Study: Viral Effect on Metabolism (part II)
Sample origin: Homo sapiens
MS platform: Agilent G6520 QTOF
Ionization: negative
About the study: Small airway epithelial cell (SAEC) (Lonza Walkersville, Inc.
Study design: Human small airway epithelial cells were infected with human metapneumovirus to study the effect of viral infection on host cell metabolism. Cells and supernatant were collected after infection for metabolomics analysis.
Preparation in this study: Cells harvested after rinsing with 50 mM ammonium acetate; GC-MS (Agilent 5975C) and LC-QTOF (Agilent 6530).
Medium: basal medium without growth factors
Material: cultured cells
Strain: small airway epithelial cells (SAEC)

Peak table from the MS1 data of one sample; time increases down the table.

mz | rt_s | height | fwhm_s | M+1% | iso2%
176.983 | 420 | 1.8e3 | 142 | - | -
232.923 | 420 | 1.6e3 | 100 | - | -
263.104 | 420 | 1.0e3 | 9 | - | -
220.065 | 421 | 1.7e3 | 78 | - | -
210.915 | 421 | 1.3e3 | 17 | - | -
307.018 | 421 | 1.1e3 | 11 | - | -
116.963 | 422 | 3.0e3 | 152 | - | -
263.042 | 422 | 1.8e3 | 27 | - | -
235.002 | 422 | 1.2e3 | 15 | - | -
275.105 | 423 | 2.0e3 | 169 | - | -
235.181 | 423 | 1.8e3 | 82 | - | -
244.985 | 423 | 1.2e3 | 19 | - | -
433.291 | 424 | 1.3e3 | 20 | - | -
257.043 | 424 | 1.3e3 | 8 | - | -
316.063 | 424 | 1.0e3 | 50 | - | -
202.051 | 425 | 3.4e3 | 49 | - | -
280.983 | 425 | 3.0e3 | 131 | - | -
158.082 | 425 | 1.3e3 | 50 | - | -
271.016 | 425 | 1.0e3 | 6 | - | -
432.262 | 426 | 1.0e3 | 112 | - | -
265.030 | 427 | 1.5e3 | 54 | - | -
174.956 | 427 | 1.3e3 | 56 | - | -
234.048 | 427 | 1.2e3 | 28 | - | -
291.099 | 427 | 1.1e3 | 14 | - | -
392.136 | 428 | 1.0e3 | 17 | - | -
271.084 | 429 | 3.2e3 | 230 | - | -
321.205 | 429 | 1.1e3 | 50 | - | -
250.035 | 429 | 1.0e3 | 17 | - | -
530.964 | 430 | 1.1e3 | 81 | - | -
334.140 | 430 | 1.1e3 | 16 | - | -
194.938 | 433 | 1.4e3 | 22 | - | -
351.093 | 433 | 1.3e3 | 40 | - | -
129.089 | 434 | 1.6e3 | 52 | - | -
276.050 | 434 | 1.3e3 | 50 | - | -
218.022 | 434 | 9.9e2 | 39 | - | -
253.073 | 435 | 3.1e3 | 216 | - | -
275.102 | 436 | 1.5e3 | 16 | - | -
307.014 | 437 | 1.2e3 | 7 | - | -
290.993 | 437 | 1.1e3 | 24 | - | -
352.857 | 437 | 1.0e3 | 34 | - | -
